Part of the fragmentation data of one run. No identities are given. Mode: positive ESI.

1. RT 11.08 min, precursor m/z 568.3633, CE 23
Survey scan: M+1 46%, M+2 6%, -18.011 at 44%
Ion at 71.8778, int. 83 / Ion at 132.9288, int. 71 / Ion at 173.1449, int. 91 / Ion at 175.0349, int. 75 / Ion at 181.9007, int. 87 / Ion at 468.2193, int. 100 / Ion at 483.2737, int. 94

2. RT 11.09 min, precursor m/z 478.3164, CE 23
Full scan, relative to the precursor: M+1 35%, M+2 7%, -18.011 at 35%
Ion at 89.9598, int. 85 / Ion at 96.9171, int. 87 / Ion at 171.0492, int. 80 / Ion at 280.7326, int. 76 / Ion at 337.8326, int. 83 / Ion at 355.0449, int. 79 / Ion at 371.0981, int. 89 / Ion at 401.7700, int. 94 / Ion at 437.3111, int. 80 / Ion at 476.3802, int. 100

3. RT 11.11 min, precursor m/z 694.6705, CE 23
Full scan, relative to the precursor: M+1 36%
Ion at 74.9119, int. 2 / Ion at 95.9290, int. 2 / Ion at 96.9155, int. 2 / Ion at 219.9793, int. 2 / Ion at 267.8393, int. 2 / Ion at 318.1568, int. 2 / Ion at 328.8482, int. 2 / Ion at 331.3549, int. 2 / Ion at 332.0148, int. 2 / Ion at 370.7845, int. 3 / Ion at 438.4305, int. 7 / Ion at 606.6835, int. 2 / Ion at 634.2776, int. 2 / Ion at 694.6705, int. 100

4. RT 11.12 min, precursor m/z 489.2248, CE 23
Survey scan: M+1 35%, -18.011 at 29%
Ion at 51.9938, int. 1 / Ion at 120.9140, int. 1 / Ion at 127.1329, int. 1 / Ion at 179.0139, int. 1 / Ion at 358.2516, int. 1 / Ion at 377.1887, int. 4 / Ion at 427.4012, int. 1 / Ion at 433.2494, int. 2 / Ion at 489.2253, int. 100

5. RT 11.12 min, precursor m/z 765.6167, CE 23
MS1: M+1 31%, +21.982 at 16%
Ion at 102.1277, int. 37 / Ion at 135.0798, int. 3 / Ion at 184.0733, int. 100 / Ion at 231.8737, int. 4 / Ion at 608.3954, int. 6 / Ion at 664.4548, int. 8 / Ion at 742.6785, int. 4 / Ion at 765.6274, int. 33

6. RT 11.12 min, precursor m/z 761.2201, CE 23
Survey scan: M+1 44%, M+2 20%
Ion at 99.1243, int. 4 / Ion at 184.0733, int. 100 / Ion at 185.0765, int. 4 / Ion at 239.0950, int. 6 / Ion at 281.0508, int. 6 / Ion at 282.0517, int. 6 / Ion at 299.0623, int. 7 / Ion at 300.0621, int. 11 / Ion at 301.0596, int. 11 / Ion at 302.0620, int. 6 / Ion at 359.0297, int. 4 / Ion at 417.0355, int. 6 / Ion at 429.0876, int. 5 / Ion at 431.0876, int. 7 / Ion at 432.0856, int. 9 / Ion at 483.4133, int. 4 / Ion at 506.1073, int. 6

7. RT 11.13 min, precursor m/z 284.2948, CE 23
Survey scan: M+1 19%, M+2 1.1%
Ion at 284.2945, int. 100

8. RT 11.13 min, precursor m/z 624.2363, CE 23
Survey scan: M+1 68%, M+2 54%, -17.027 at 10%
Ion at 77.0157, int. 56 / Ion at 197.0463, int. 56 / Ion at 221.0846, int. 87 / Ion at 239.0955, int. 100 / Ion at 507.9103, int. 74

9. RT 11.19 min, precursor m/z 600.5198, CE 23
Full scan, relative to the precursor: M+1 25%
Ion at 96.0292, int. 84 / Ion at 196.1550, int. 84 / Ion at 240.9862, int. 84 / Ion at 268.8819, int. 79 / Ion at 415.2519, int. 100 / Ion at 552.7392, int. 95 / Ion at 579.4214, int. 91

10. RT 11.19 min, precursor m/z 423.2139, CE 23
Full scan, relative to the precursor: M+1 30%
Ion at 71.0854, int. 2 / Ion at 80.0805, int. 2 / Ion at 89.0596, int. 2 / Ion at 247.0614, int. 1 / Ion at 249.9431, int. 2 / Ion at 423.2139, int. 100

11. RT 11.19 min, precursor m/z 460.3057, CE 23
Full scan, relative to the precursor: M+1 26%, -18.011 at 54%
Ion at 64.9154, int. 86 / Ion at 198.0336, int. 97 / Ion at 337.2220, int. 91 / Ion at 355.4065, int. 84 / Ion at 363.4388, int. 90 / Ion at 380.1750, int. 96 / Ion at 425.0504, int. 100

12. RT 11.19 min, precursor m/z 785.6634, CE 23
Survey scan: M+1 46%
Ion at 94.9068, int. 2 / Ion at 97.0041, int. 3 / Ion at 184.0735, int. 4 / Ion at 220.1745, int. 2 / Ion at 222.9203, int. 2 / Ion at 240.7315, int. 2 / Ion at 373.9110, int. 2 / Ion at 500.4719, int. 7 / Ion at 512.4718, int. 3 / Ion at 540.5019, int. 6 / Ion at 568.5342, int. 3 / Ion at 581.8668, int. 2 / Ion at 634.1051, int. 2 / Ion at 694.1509, int. 3 / Ion at 720.9624, int. 3 / Ion at 785.6625, int. 100

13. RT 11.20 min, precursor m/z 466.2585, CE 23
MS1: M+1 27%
Ion at 72.9105, int. 100 / Ion at 104.0610, int. 91 / Ion at 156.0391, int. 87 / Ion at 212.8951, int. 99

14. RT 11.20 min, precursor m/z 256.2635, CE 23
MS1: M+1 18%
Ion at 256.1858, int. 1 / Ion at 256.2632, int. 100

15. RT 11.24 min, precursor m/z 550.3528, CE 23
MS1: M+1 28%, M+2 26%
Ion at 89.9607, int. 71 / Ion at 118.1324, int. 74 / Ion at 118.1603, int. 78 / Ion at 119.9239, int. 68 / Ion at 139.9953, int. 83 / Ion at 284.7162, int. 73 / Ion at 333.8462, int. 100 / Ion at 503.8593, int. 89 / Ion at 505.1391, int. 69 / Ion at 526.7479, int. 66

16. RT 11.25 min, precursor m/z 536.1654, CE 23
Ion at 63.0616, int. 19 / Ion at 127.9249, int. 18 / Ion at 139.1137, int. 18 / Ion at 202.0656, int. 29 / Ion at 281.0513, int. 30 / Ion at 290.7671, int. 18 / Ion at 299.0613, int. 100 / Ion at 316.3853, int. 26 / Ion at 415.0382, int. 28 / Ion at 496.3684, int. 18 / Ion at 503.1081, int. 33

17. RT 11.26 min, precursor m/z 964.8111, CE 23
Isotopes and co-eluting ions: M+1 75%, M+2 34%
Ion at 102.1277, int. 100

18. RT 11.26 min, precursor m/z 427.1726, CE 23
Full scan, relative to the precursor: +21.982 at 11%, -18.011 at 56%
Ion at 136.9244, int. 2 / Ion at 202.0656, int. 5 / Ion at 427.1725, int. 100

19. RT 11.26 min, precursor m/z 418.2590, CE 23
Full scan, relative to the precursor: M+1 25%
Ion at 53.0635, int. 89 / Ion at 153.8060, int. 90 / Ion at 354.0664, int. 100 / Ion at 418.2565, int. 97

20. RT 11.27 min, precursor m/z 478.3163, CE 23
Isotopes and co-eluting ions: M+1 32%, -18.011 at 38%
Ion at 55.1209, int. 73 / Ion at 62.7353, int. 71 / Ion at 71.2745, int. 68 / Ion at 80.9223, int. 68 / Ion at 86.3632, int. 83 / Ion at 99.3956, int. 100 / Ion at 110.4211, int. 79 / Ion at 168.5729, int. 72 / Ion at 184.2182, int. 77

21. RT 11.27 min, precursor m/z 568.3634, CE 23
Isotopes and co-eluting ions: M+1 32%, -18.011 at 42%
Ion at 206.8062, int. 51 / Ion at 303.1697, int. 53 / Ion at 342.1369, int. 61 / Ion at 483.2726, int. 100

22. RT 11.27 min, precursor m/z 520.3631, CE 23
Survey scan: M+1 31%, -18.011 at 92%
Ion at 158.8077, int. 100 / Ion at 231.1882, int. 93 / Ion at 268.9432, int. 87 / Ion at 491.0285, int. 98

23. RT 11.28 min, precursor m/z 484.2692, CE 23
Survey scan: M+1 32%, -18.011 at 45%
Ion at 78.9780, int. 9 / Ion at 89.0598, int. 8 / Ion at 126.0660, int. 8 / Ion at 133.0858, int. 10 / Ion at 166.8958, int. 7 / Ion at 209.1176, int. 10 / Ion at 212.1243, int. 7 / Ion at 262.8349, int. 7 / Ion at 263.7749, int. 8 / Ion at 327.2009, int. 8 / Ion at 399.1782, int. 13 / Ion at 467.3567, int. 23 / Ion at 484.2751, int. 100

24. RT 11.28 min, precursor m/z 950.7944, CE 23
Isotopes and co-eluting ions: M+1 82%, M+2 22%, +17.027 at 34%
Ion at 214.2263, int. 86 / Ion at 227.0490, int. 95 / Ion at 652.4796, int. 97 / Ion at 733.0325, int. 93 / Ion at 777.0672, int. 100 / Ion at 828.8412, int. 90 / Ion at 911.4402, int. 77

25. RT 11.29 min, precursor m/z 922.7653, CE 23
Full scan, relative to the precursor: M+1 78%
Ion at 102.1280, int. 88 / Ion at 107.0265, int. 45 / Ion at 468.8289, int. 45 / Ion at 597.8722, int. 52 / Ion at 640.5670, int. 64 / Ion at 642.5808, int. 100 / Ion at 696.6601, int. 50 / Ion at 726.7091, int. 54

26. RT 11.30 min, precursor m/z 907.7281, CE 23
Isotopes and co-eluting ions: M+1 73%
Ion at 102.1276, int. 100 / Ion at 119.8616, int. 18 / Ion at 122.8404, int. 20 / Ion at 164.9731, int. 25 / Ion at 263.1237, int. 21 / Ion at 286.7725, int. 20 / Ion at 355.0712, int. 41 / Ion at 429.0909, int. 33 / Ion at 473.3653, int. 20

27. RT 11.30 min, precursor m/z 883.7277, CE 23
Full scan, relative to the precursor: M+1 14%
Ion at 106.8789, int. 51 / Ion at 197.0810, int. 100 / Ion at 230.8498, int. 53 / Ion at 271.9681, int. 50 / Ion at 353.9588, int. 49 / Ion at 358.9978, int. 51 / Ion at 603.3512, int. 48

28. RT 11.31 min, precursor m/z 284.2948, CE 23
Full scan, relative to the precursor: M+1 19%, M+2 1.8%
Ion at 284.2947, int. 100

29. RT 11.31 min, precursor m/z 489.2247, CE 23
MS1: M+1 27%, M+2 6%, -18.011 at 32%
Ion at 145.0648, int. 1 / Ion at 160.8710, int. 1 / Ion at 202.1616, int. 1 / Ion at 214.2305, int. 1 / Ion at 340.3320, int. 1 / Ion at 377.1877, int. 2 / Ion at 418.9946, int. 1 / Ion at 433.2517, int. 2 / Ion at 489.2252, int. 100

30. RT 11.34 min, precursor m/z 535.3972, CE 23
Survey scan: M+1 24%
Ion at 77.9151, int. 2 / Ion at 121.0857, int. 2 / Ion at 142.1020, int. 2 / Ion at 178.0504, int. 2 / Ion at 281.0524, int. 2 / Ion at 299.0621, int. 5 / Ion at 535.3968, int. 100

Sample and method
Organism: Homo sapiens
MS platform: Thermo Orbitrap Exploris 240
Sample: strain: HFF-hTERT fibroblasts; treatment: HCMV infection (TB40/E-GFP); time: 72 hours post infection; material: cultured fibroblast cells; sample source: Primary human fibroblast cells (HFF)
Study: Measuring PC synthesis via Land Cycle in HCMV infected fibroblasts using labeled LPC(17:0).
